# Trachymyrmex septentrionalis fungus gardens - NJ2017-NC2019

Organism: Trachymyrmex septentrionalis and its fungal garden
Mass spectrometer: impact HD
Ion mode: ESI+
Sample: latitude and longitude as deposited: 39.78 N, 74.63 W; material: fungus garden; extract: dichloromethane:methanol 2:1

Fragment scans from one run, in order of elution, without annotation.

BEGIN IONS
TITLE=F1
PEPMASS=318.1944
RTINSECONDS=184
105.0371 2
119.0540 2
131.0196 1
133.0728 2
143.0585 2
147.0534 1
155.0625 2
159.0565 1
159.0924 1
171.0940 1
198.1062 6
199.1157 3
216.1210 2
237.1492 2
272.1486 2
300.1828 40
301.1886 9
318.1945 100
END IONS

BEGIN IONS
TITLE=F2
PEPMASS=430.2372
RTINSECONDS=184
81.0332 4
84.0450 4
99.0095 8
102.0591 6
115.0084 14
123.0875 20
159.0402 42
159.0919 3
160.0425 4
166.0600 4
176.0683 4
216.1035 100
217.1060 17
242.1208 4
427.2216 4
430.2369 11
END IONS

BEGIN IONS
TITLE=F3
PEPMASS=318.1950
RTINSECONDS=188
198.1076 5
300.1834 100
301.1863 17
318.1945 17
END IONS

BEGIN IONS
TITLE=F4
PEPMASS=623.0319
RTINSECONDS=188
269.9218 5
289.9294 6
331.9419 12
333.9404 4
351.9509 8
353.9457 4
393.9632 22
395.9592 4
413.9706 15
415.9655 13
455.9832 21
457.9782 6
475.9895 20
477.9846 36
540.0037 92
541.0072 12
558.0150 30
623.0311 100
END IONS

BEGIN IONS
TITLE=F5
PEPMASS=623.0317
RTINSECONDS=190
289.9288 6
290.9140 4
291.9252 4
331.9425 11
351.9499 9
353.9464 4
393.9624 24
395.9600 4
413.9709 14
415.9680 13
455.9818 18
457.9770 6
475.9885 21
477.9844 36
540.0038 93
541.0063 9
558.0150 31
623.0316 100
END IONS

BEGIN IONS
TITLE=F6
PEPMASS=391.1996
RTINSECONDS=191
93.0360 8
107.0531 8
120.0562 5
145.0767 7
147.0889 7
148.9936 8
175.1223 8
185.0724 6
227.0910 7
255.1619 6
261.1261 5
315.1803 9
373.1535 6
373.1926 13
374.1943 5
389.1465 9
389.1885 23
391.2020 100
END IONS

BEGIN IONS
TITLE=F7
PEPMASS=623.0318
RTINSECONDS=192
269.9215 4
289.9294 8
291.9255 5
331.9428 12
351.9507 7
353.9459 5
393.9630 21
413.9701 14
415.9650 12
455.9819 19
457.9778 5
475.9883 20
477.9853 35
478.9823 4
540.0034 88
541.0060 9
558.0147 27
623.0316 100
END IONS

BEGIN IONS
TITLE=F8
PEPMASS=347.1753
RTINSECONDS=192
145.0743 9
159.0927 7
183.0565 12
195.0965 6
197.0746 7
199.0919 7
201.0689 7
203.0854 17
204.0911 7
225.1085 52
226.1129 15
265.1448 16
266.1480 7
283.1552 100
284.1606 9
316.1785 7
329.1621 28
347.1727 8
END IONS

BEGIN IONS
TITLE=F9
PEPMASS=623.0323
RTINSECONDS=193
125.9620 5
289.9294 7
290.9147 5
331.9428 13
333.9382 5
351.9513 9
393.9638 23
413.9703 16
415.9661 14
455.9828 19
457.9787 8
475.9897 22
477.9841 38
478.9849 5
540.0037 95
541.0057 11
558.0156 33
623.0316 100
END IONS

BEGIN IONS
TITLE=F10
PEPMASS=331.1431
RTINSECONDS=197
159.0571 8
159.0950 8
173.0369 8
183.0579 13
187.0529 42
188.0549 9
197.0735 10
207.0965 8
209.0767 12
223.0916 9
224.1020 16
225.0728 14
225.1087 41
226.1113 10
238.0797 8
267.1224 100
268.1258 12
313.1314 15
END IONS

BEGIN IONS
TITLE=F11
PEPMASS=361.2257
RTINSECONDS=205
81.0335 8
105.0372 10
107.0538 10
123.0498 6
131.0601 10
137.0664 7
145.0748 14
161.0740 6
185.1128 6
213.0727 7
225.1120 6
253.1432 7
259.1478 7
271.1538 6
299.1534 11
317.1651 7
359.1740 10
361.2250 100
END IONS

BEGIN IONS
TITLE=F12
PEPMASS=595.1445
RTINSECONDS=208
119.0185 6
147.0174 100
148.0209 10
165.0292 3
287.0417 34
288.0446 6
291.0732 7
END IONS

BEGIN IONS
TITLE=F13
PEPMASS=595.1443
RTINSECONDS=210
119.0191 7
147.0177 100
148.0209 13
287.0407 37
288.0453 6
291.0729 6
END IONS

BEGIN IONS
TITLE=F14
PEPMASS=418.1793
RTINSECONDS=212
143.0232 11
181.0805 4
203.0848 10
223.1319 6
232.0427 6
251.1257 14
252.1281 4
297.1352 100
298.1396 21
299.1448 4
326.1584 4
354.1592 24
355.1632 5
372.1712 17
END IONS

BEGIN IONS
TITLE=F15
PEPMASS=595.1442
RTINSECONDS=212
119.0195 6
147.0170 100
148.0206 12
287.0410 75
288.0443 12
291.0702 4
593.3287 5
END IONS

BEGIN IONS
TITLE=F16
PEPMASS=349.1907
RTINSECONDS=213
145.0734 21
147.0544 16
159.0540 28
159.0915 20
161.0346 30
161.0710 17
171.0561 19
187.0887 17
201.0703 100
202.0724 19
213.0721 28
225.1458 27
227.0890 26
243.1576 29
289.1647 18
329.1639 23
347.1731 18
349.1873 32
END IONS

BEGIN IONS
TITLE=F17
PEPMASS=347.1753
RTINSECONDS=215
145.0742 11
159.0553 28
161.0349 27
169.0777 6
171.0557 9
173.0719 7
185.0739 8
187.0892 11
201.0705 100
202.0735 11
213.0719 17
219.0821 13
227.0890 36
228.0913 6
265.1434 9
283.1552 14
329.1634 21
347.1754 4
END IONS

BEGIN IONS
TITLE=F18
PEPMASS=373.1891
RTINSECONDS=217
58.9200 5
95.0147 5
105.0382 5
107.0535 7
121.0714 6
131.0602 7
133.0711 5
147.0543 6
147.0888 5
151.0876 5
159.0927 6
161.1090 5
165.1016 5
213.1046 5
297.1353 7
357.1968 5
371.1753 20
373.1887 100
END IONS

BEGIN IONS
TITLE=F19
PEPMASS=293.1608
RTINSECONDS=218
97.0298 17
105.0371 24
107.0531 23
109.0693 24
119.0558 18
123.0496 19
123.0863 27
131.0562 19
133.0735 30
145.0727 25
157.0743 17
159.0922 27
171.0936 42
173.0734 28
187.1265 16
211.1286 35
229.1401 100
247.1516 47
END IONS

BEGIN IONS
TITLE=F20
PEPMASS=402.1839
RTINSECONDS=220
143.0586 4
145.0378 35
146.0413 4
147.0542 10
199.0533 8
238.1190 6
253.1421 22
254.1435 5
281.1394 8
299.1511 100
300.1547 22
327.1495 14
328.1488 3
END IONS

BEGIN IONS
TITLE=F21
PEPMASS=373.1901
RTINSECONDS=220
107.0529 4
109.0700 7
123.0850 4
131.0563 4
133.0728 3
135.0508 4
135.0877 5
145.0714 3
147.0886 3
157.0770 4
159.0549 3
161.1085 5
199.1285 3
219.0853 3
371.1711 6
373.1883 100
END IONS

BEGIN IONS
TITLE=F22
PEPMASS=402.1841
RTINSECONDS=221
105.0400 5
107.0525 5
135.0888 5
145.0384 34
145.0747 5
146.0414 5
147.0532 15
197.1123 7
199.1298 5
238.1189 5
253.1413 22
254.1423 7
281.1431 9
299.1120 14
299.1519 100
300.1208 6
300.1564 19
327.1437 11
END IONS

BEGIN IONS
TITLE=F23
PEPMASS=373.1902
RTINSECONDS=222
93.0363 4
105.0397 7
107.0531 6
119.0534 5
133.0718 4
145.0729 6
157.0745 4
159.0953 4
165.0313 9
179.0605 4
185.1111 4
209.1131 6
229.1385 4
229.9042 4
247.9115 6
253.1807 4
371.1800 9
373.1887 100
END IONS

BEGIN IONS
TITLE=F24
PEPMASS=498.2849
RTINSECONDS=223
125.9925 100
159.0907 9
161.1082 4
199.1268 6
208.0441 3
213.1416 4
217.1397 4
227.1604 4
229.1380 4
319.2303 12
335.2254 4
337.2439 25
338.2462 7
355.2543 24
356.2578 6
462.2644 5
480.2758 14
481.2748 5
END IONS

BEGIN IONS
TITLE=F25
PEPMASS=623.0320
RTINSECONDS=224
269.9219 5
287.9347 4
289.9297 7
331.9433 12
351.9512 8
373.9559 4
393.9626 23
413.9697 14
415.9655 12
455.9824 18
457.9798 6
475.9888 19
477.9849 35
478.9850 4
540.0039 91
541.0059 10
558.0145 29
623.0323 100
END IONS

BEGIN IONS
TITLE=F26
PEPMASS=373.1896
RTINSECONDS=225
95.0521 6
105.0373 7
107.0529 7
119.0549 12
133.0724 6
135.0879 9
143.0585 6
147.0904 5
163.0874 6
175.0871 7
203.1226 5
213.1460 7
315.1798 6
343.1779 9
355.2536 10
357.1937 16
371.1723 15
373.1896 100
END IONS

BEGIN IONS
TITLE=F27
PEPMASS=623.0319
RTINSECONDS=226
125.9621 4
269.9211 4
289.9295 6
291.9242 4
331.9442 10
333.9402 4
351.9503 9
393.9622 19
413.9713 12
415.9652 12
455.9829 17
457.9790 5
475.9900 19
477.9857 34
540.0038 84
541.0071 11
558.0147 27
623.0318 100
END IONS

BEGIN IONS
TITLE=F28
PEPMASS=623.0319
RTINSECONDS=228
269.9214 4
287.9331 5
289.9303 6
329.9468 4
331.9436 12
351.9496 8
393.9627 20
413.9705 16
415.9659 13
455.9822 19
457.9794 5
475.9893 21
477.9853 39
540.0037 93
541.0060 10
558.0148 30
559.0167 4
623.0319 100
END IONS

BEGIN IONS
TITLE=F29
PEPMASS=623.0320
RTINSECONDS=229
269.9219 4
289.9308 7
291.9245 5
331.9427 12
351.9512 8
353.9473 6
393.9627 22
395.9583 4
413.9683 13
415.9651 14
455.9826 20
457.9788 6
475.9894 21
477.9854 38
540.0038 92
541.0059 10
558.0145 33
623.0319 100
END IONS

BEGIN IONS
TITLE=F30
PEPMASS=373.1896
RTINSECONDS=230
105.0362 5
113.0279 5
131.0572 5
133.0731 4
135.0515 4
135.0887 7
143.0599 5
145.0742 6
147.0922 5
149.1042 5
157.0744 4
159.0918 7
297.1766 4
339.1430 5
355.1752 7
357.1912 12
371.1728 9
373.1896 100
END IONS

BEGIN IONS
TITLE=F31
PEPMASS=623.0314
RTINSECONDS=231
269.9224 5
289.9286 5
329.9471 4
331.9423 14
351.9511 8
353.9462 4
393.9632 22
413.9695 13
415.9658 12
455.9826 18
457.9773 5
475.9895 21
477.9850 33
478.9829 5
540.0042 87
541.0075 9
558.0143 32
623.0319 100
END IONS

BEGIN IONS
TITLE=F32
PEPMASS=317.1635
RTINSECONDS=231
131.0572 6
143.0580 9
145.0373 11
145.0732 8
147.0529 7
155.0591 6
157.0401 12
171.0565 30
189.0692 100
190.0715 13
195.0956 10
201.0703 14
209.1117 7
215.0872 9
227.1234 9
251.1627 11
269.1749 6
317.1622 13
END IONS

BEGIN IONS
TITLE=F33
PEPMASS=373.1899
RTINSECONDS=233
93.0348 5
105.0357 6
107.0528 6
109.0718 4
121.0713 4
129.0410 4
133.0744 5
145.0734 5
159.0922 4
161.0718 4
161.1093 5
187.0908 4
251.1705 4
315.1756 4
331.9404 4
357.1932 7
371.1737 9
373.1891 100
END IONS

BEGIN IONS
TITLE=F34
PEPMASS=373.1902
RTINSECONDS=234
105.0406 4
121.0750 5
143.0590 5
145.0744 4
147.0912 4
149.0707 5
151.0494 14
159.0569 4
181.0828 4
185.1096 4
229.9027 4
247.9189 5
315.1886 4
353.1732 4
355.1750 5
357.1916 5
371.1753 10
373.1886 100
END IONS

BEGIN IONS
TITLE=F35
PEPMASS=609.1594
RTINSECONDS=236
119.0202 4
147.0175 52
165.0303 5
301.0574 100
302.0609 18
END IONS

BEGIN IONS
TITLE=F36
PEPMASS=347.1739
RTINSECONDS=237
143.0585 6
145.0377 7
147.0174 6
155.0599 10
157.0760 12
161.0352 5
175.1232 7
177.0319 18
201.0695 7
217.0666 100
218.0706 12
229.0679 16
243.0845 19
253.1429 12
285.1710 6
299.1525 9
329.1625 10
345.1585 11
END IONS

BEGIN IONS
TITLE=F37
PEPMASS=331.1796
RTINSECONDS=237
133.0358 13
143.0588 12
145.0378 32
159.0554 99
160.0590 12
171.0566 12
171.0926 13
185.0736 17
203.0860 100
211.0917 13
215.0862 12
239.1252 19
252.1348 13
267.1593 21
285.1335 20
313.1669 66
314.1716 12
331.1788 27
END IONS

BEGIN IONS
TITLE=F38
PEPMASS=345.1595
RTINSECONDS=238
143.0594 4
145.0379 5
155.0604 9
157.0756 17
169.0776 4
171.0569 4
177.0311 18
197.0744 4
201.0696 4
217.0667 100
218.0703 16
229.0681 13
235.1311 5
243.0851 23
253.1415 14
299.1498 13
313.1691 4
345.1587 14
END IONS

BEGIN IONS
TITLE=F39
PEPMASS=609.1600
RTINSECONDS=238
119.0196 5
147.0176 66
148.0217 6
165.0281 4
177.0322 5
277.1656 7
301.0580 100
302.0611 16
313.1680 7
331.1788 4
END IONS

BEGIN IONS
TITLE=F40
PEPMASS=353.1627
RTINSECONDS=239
105.0357 7
107.0541 13
119.0563 9
133.0725 7
143.0593 8
145.0739 8
147.0883 7
157.0750 11
159.0549 7
159.0921 13
163.0876 6
165.0663 10
171.0941 10
183.0932 6
199.1281 9
269.1772 10
337.1655 10
353.1623 100
END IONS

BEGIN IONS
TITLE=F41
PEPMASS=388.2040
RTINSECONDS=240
131.0565 38
132.0588 5
133.0722 21
147.0879 3
157.0778 3
239.1621 17
240.1658 3
285.1710 100
286.1738 18
313.1698 3
END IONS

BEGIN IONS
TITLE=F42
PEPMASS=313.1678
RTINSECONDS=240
129.0413 6
131.0565 14
145.0382 5
145.0747 5
157.0757 9
159.0554 100
160.0585 10
185.0737 16
195.0945 6
197.0757 7
197.1113 5
209.1118 5
211.0911 11
251.1633 8
252.1361 18
267.1600 5
269.1740 5
313.1680 34
END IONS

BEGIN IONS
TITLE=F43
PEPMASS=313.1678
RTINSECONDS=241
91.0176 7
107.0535 9
119.0548 7
129.0421 10
131.0577 9
145.0723 8
147.0559 8
157.0747 11
159.0560 100
160.0588 9
161.0715 8
171.0932 13
185.0762 15
187.0546 15
197.0746 9
211.0911 21
252.1353 18
313.1652 20
END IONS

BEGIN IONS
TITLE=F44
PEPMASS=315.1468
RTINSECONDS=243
145.0375 4
157.0392 7
159.0556 3
171.0565 8
187.0532 100
188.0565 13
199.0542 14
213.0715 21
227.1236 5
269.1372 4
315.1459 5
END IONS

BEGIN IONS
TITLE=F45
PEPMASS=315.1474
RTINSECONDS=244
145.0387 5
157.0397 8
159.0557 5
171.0563 11
187.0532 100
188.0565 11
199.0546 16
209.1126 3
213.0714 23
214.0745 4
227.1240 4
269.1381 5
315.1465 7
END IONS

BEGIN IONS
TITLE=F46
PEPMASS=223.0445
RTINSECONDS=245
73.0090 20
105.0379 5
132.9878 5
150.9958 9
169.0089 14
173.0213 5
176.9549 5
189.0070 5
190.9798 59
191.9791 12
196.9516 10
207.0119 45
208.9916 100
209.9928 10
210.9867 9
END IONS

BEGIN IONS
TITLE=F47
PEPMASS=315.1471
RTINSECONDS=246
145.0383 5
147.0900 5
149.0710 6
157.0400 7
159.0554 5
162.0686 4
171.0568 11
173.0346 4
187.0536 100
188.0577 10
199.0545 18
211.1277 4
213.0715 33
253.1792 7
269.1403 5
299.0423 4
300.0512 13
315.1468 8
END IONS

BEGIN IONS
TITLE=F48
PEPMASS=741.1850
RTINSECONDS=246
119.0186 5
147.0175 100
148.0209 12
287.0406 28
288.0445 4
END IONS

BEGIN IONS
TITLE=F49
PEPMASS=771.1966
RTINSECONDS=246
145.0014 16
147.0179 35
148.0235 3
177.0314 100
178.0345 11
287.0399 23
288.0435 6
END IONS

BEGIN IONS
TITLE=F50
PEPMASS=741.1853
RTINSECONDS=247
119.0193 6
147.0177 100
148.0211 15
165.0303 5
287.0414 27
288.0443 8
END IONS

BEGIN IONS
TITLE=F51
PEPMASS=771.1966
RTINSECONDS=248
145.0003 19
147.0178 46
151.0499 3
163.0149 4
177.0314 100
178.0352 12
184.0519 4
199.1345 3
287.0425 27
288.0446 7
317.0525 7
407.1962 3
495.3050 7
768.3533 4
769.4419 4
END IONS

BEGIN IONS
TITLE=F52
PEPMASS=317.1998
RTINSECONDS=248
95.0513 9
107.0530 8
121.0728 7
135.0871 7
145.0744 9
147.0531 33
147.0901 13
149.0680 8
159.0901 8
173.1094 6
187.0524 11
199.1269 7
215.1228 7
272.0552 11
299.0421 22
300.0504 100
301.0540 14
315.0741 21
END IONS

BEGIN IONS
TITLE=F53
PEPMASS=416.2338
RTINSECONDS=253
95.0490 4
105.0379 4
107.0550 5
119.0569 5
121.0696 4
133.0731 5
147.0901 6
149.1056 4
159.0926 4
161.1054 4
173.1080 4
185.0743 4
245.0992 6
259.1513 5
317.1594 5
395.2922 8
397.3099 4
416.2358 100
END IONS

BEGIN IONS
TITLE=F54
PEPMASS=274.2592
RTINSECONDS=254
70.0264 2
88.0397 6
102.0580 7
105.0378 2
106.0537 11
107.0539 1
119.0554 2
121.0713 3
133.0709 1
212.2189 2
230.2288 4
256.2465 20
257.2481 2
274.2593 100
END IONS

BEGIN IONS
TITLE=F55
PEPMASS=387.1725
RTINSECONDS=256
105.0371 100
121.0359 12
145.0749 5
151.0495 36
268.0921 5
END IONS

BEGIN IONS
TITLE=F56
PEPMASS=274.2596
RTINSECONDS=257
81.0326 6
88.0393 8
102.0571 6
106.0550 10
119.0539 5
121.0721 5
131.0583 5
145.0748 9
147.0906 7
161.1079 8
173.1086 9
230.2310 5
231.2455 4
256.2476 11
269.1730 4
274.2595 100
END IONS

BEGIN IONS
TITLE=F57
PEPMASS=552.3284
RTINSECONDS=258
86.0607 3
104.0751 20
184.0508 100
185.0537 5
299.0988 4
312.1075 11
424.2034 12
425.2067 5
464.2395 4
465.2437 4
518.3188 6
519.3246 4
550.3398 3
550.3896 4
552.3266 3
END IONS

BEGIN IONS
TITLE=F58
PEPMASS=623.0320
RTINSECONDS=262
269.9211 4
289.9301 5
311.9366 3
331.9428 9
351.9493 7
373.9552 4
393.9626 19
413.9700 11
415.9655 11
455.9820 17
457.9786 6
475.9892 18
477.9848 33
478.9811 4
540.0040 78
541.0062 9
558.0150 27
623.0316 100
END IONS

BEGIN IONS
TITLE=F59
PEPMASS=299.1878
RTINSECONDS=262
119.0545 5
121.0711 5
130.0490 3
131.0567 13
145.0743 100
146.0778 11
147.0891 5
169.0771 7
171.0939 5
183.0944 4
197.1111 9
211.1298 3
284.1626 7
299.1876 36
END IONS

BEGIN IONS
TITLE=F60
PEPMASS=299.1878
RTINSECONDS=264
105.0370 4
109.0693 3
117.0391 5
119.0549 9
121.0710 4
130.0478 4
131.0568 18
145.0745 100
146.0781 9
147.0894 7
157.0766 4
169.0764 6
171.0927 5
183.0937 4
197.1106 8
253.1778 5
284.1630 5
299.1877 31
END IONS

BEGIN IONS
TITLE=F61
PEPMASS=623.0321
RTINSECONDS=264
269.9212 4
289.9297 7
331.9426 9
351.9498 7
373.9546 4
393.9633 22
395.9567 4
413.9710 11
415.9650 10
455.9815 18
457.9776 6
475.9893 20
477.9847 33
478.9852 4
540.0037 85
541.0088 9
558.0141 27
623.0316 100
END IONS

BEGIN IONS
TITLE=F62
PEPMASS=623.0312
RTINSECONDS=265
289.9299 7
290.9138 4
329.9467 4
331.9433 10
333.9382 4
351.9503 8
353.9460 4
393.9624 22
413.9703 16
415.9654 13
455.9823 16
457.9784 6
475.9894 20
477.9849 36
540.0041 90
541.0082 10
558.0144 32
623.0320 100
END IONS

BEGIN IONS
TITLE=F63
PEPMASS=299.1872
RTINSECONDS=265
119.0552 12
131.0570 23
141.0416 4
143.0586 6
145.0742 100
146.0790 11
147.0888 9
157.0759 5
159.0909 5
169.0773 5
171.0926 6
183.0941 5
185.1100 5
197.1127 10
211.1283 4
253.1775 5
284.1635 6
299.1867 20
END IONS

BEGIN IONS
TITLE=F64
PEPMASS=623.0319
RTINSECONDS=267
289.9297 7
290.9125 4
329.9461 4
331.9436 11
351.9503 9
353.9445 5
373.9564 4
393.9637 23
413.9706 14
415.9655 13
455.9822 17
457.9776 6
475.9890 21
477.9847 39
540.0036 88
541.0056 9
558.0152 32
623.0314 100
END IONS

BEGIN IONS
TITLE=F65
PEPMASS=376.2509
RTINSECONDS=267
125.0431 3
208.1249 5
209.1086 18
210.0946 2
210.1094 2
218.1106 6
219.0952 2
275.1630 13
276.1646 2
292.1895 21
293.1735 14
294.1765 3
302.1736 33
303.1756 6
343.2091 1
358.2387 4
359.2448 1
376.2509 100
END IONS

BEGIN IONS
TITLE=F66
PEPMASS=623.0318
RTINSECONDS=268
287.9332 4
289.9281 5
331.9424 10
351.9493 9
353.9452 4
373.9559 4
393.9625 19
413.9701 12
415.9660 12
455.9821 19
457.9773 5
475.9894 21
477.9848 36
478.9843 5
540.0031 86
541.0060 8
558.0154 30
623.0311 100
END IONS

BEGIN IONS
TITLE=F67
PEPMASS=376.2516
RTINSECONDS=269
125.0397 3
126.0264 3
133.0760 3
208.1261 8
209.1079 12
210.0927 3
218.1089 8
219.0963 4
274.1743 2
275.1615 9
276.1657 3
292.1892 25
293.1725 14
294.1747 5
302.1738 31
303.1752 2
358.2383 3
376.2509 100
END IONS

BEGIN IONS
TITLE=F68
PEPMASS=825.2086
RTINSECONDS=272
119.0186 11
135.0524 6
147.0168 100
148.0225 11
184.0504 8
189.0676 6
427.2427 6
437.1921 19
438.1873 9
473.2349 6
513.2384 6
747.0234 6
821.4656 7
823.4667 12
END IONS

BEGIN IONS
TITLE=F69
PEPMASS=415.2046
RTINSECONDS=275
91.0191 3
107.0533 11
119.0551 100
120.0586 9
133.0355 6
135.0517 10
136.0543 4
END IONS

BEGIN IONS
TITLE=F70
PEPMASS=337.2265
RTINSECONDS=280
95.0517 30
97.0670 24
107.0536 37
109.0688 42
119.0553 32
121.0712 64
123.0871 37
133.0729 29
135.0887 86
147.0903 65
149.1067 100
161.1067 53
175.1250 49
255.1962 44
273.2058 45
283.1909 29
291.2181 77
301.2026 62
END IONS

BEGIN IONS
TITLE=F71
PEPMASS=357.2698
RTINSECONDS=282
109.0700 5
120.9976 5
121.0726 4
133.0712 4
147.0913 5
161.1077 5
299.0429 4
300.0516 3
301.0578 19
315.0765 6
325.0570 6
326.0703 9
329.0549 100
330.0561 12
343.0695 7
344.0783 15
349.2000 5
357.2697 8
END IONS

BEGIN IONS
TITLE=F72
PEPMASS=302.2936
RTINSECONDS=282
88.0395 7
102.0591 8
105.0372 6
106.0546 9
109.0708 5
131.0587 6
133.0722 5
147.0887 6
159.0896 4
161.1085 9
173.1099 4
185.1100 4
199.1269 7
255.1992 4
258.2643 4
284.2838 21
285.2831 6
302.2929 100
END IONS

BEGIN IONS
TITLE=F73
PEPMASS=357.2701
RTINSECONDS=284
107.0536 4
120.9982 7
135.0915 4
145.0729 4
147.0908 4
149.1053 3
161.1092 5
215.1598 3
301.0573 12
315.0730 6
326.0655 6
329.0541 100
330.0606 14
343.0714 4
344.0760 16
357.2697 5
END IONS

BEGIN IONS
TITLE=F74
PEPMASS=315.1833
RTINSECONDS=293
117.0391 4
129.0412 4
131.0571 5
145.0380 8
147.0531 10
157.0389 7
171.0568 15
171.0919 3
172.0632 3
173.0721 4
187.0897 100
188.0933 10
199.0903 15
209.1118 7
213.1083 13
227.1251 8
269.1747 6
315.1839 12
END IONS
